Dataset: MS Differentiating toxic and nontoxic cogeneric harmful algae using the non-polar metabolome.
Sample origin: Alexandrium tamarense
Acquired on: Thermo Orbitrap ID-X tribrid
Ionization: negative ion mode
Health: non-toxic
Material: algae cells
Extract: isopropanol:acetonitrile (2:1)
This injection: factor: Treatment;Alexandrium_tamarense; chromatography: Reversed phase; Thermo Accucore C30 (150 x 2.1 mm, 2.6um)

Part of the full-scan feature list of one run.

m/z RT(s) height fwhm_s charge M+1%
881.418 97 6.5e5 6 1 45
477.271 97 4.5e5 5 - -
341.212 97 3.6e5 7 - -
359.222 97 2.2e5 5 - -
679.333 97 2.0e5 4 1 40
629.257 97 1.1e5 7 - -
358.994 97 1.1e5 9 - -
641.189 98 2.1e5 3 1 37
663.426 98 1.3e5 3 - -
693.349 98 1.2e5 7 - -
355.168 98 1.2e5 3 - -
707.344 98 3.4e5 6 1 49
655.333 98 1.8e5 4 1 43
590.354 98 1.5e5 7 - -
355.019 98 1.4e5 6 - -
423.007 98 1.2e5 45 - -
580.271 99 2.4e5 4 - -
883.434 99 1.0e5 5 1 57
342.215 99 1.0e5 5 - -
226.995 99 1.0e5 13 - -
861.410 100 4.3e5 7 1 46
618.960 100 2.8e5 3 - -
295.228 100 1.5e5 6 - -
341.004 100 1.4e5 22 - -
391.001 100 1.1e5 23 - -
895.434 100 5.7e5 5 1 60
249.150 100 2.2e5 4 - -
566.354 100 1.8e5 3 1 34
291.008 100 1.2e5 46 - -
398.230 100 1.1e5 4 - -
192.989 100 1.1e5 17 - -
204.989 100 1.0e5 25 - -
799.376 101 1.8e5 5 1 45
464.256 101 1.1e5 3 - -
466.295 101 5.0e5 6 1 30
435.312 101 3.4e5 4 1 22
534.283 101 2.1e5 4 - -
578.248 101 1.2e5 2 - -
411.254 102 6.1e5 4 1 29
397.227 102 5.7e5 5 - -
771.381 102 3.9e5 4 1 42
695.365 102 2.6e5 6 1 30
505.297 102 1.9e5 3 - -
346.144 102 1.1e5 5 - -
327.189 102 2.2e5 8 - -
788.975 102 1.9e5 6 - -
422.328 102 1.8e5 5 - -
501.287 102 1.6e5 4 - -
532.350 102 1.3e5 7 - -
661.338 102 1.1e5 11 - -
705.349 102 1.0e5 4 - -
1729.100 103 2.6e5 3 1 75
720.344 103 1.9e5 6 - -
413.270 103 1.9e5 4 - -
598.753 103 1.6e5 4 - -
381.264 103 1.3e5 4 - -
1235.720 103 1.3e5 3 1 81
422.268 103 1.2e5 5 - -
619.019 103 1.2e5 4 - -
419.051 103 1.0e5 4 - -
674.352 103 5.5e5 6 1 44
600.751 103 2.4e5 4 - -
602.749 103 2.1e5 3 - -
854.546 103 1.9e5 3 1 47
547.336 103 9.9e4 4 - -
651.300 104 6.5e5 4 1 27
1144.680 104 4.8e5 3 1 70
506.304 104 4.6e5 4 1 36
357.207 104 4.2e5 4 1 18
774.452 104 2.9e5 3 1 46
1447.918 104 1.5e5 3 1 104
537.308 104 1.4e5 3 - -
736.323 104 1.3e5 6 1 49
441.253 105 3.0e5 5 - -
485.280 105 2.1e5 4 - -
751.406 105 2.0e5 14 1 61
323.190 105 1.4e5 4 - -
907.434 105 1.2e5 6 - -
877.405 105 1.0e5 14 - -
711.267 105 4.4e5 4 1 34
861.464 105 3.0e5 4 - -
863.498 105 2.3e5 4 1 52
573.283 105 2.2e5 7 1 37
651.376 105 1.9e5 5 - -
608.243 105 1.8e5 3 - -
697.290 105 1.5e5 5 1 38
546.331 105 1.2e5 6 - -
864.429 106 2.8e5 11 - -
529.306 106 1.4e5 4 - -
337.184 106 1.4e5 14 - -
595.312 106 1.2e5 3 - -
573.331 106 9.8e4 3 - -
399.254 107 4.4e5 4 1 35
837.431 107 3.6e5 4 1 40
717.349 107 3.4e5 4 1 47
393.172 107 1.8e5 6 - -
502.207 107 1.3e5 4 - -
703.380 107 1.3e5 6 - -
971.536 107 1.2e5 4 1 71
642.386 107 1.1e5 4 - -
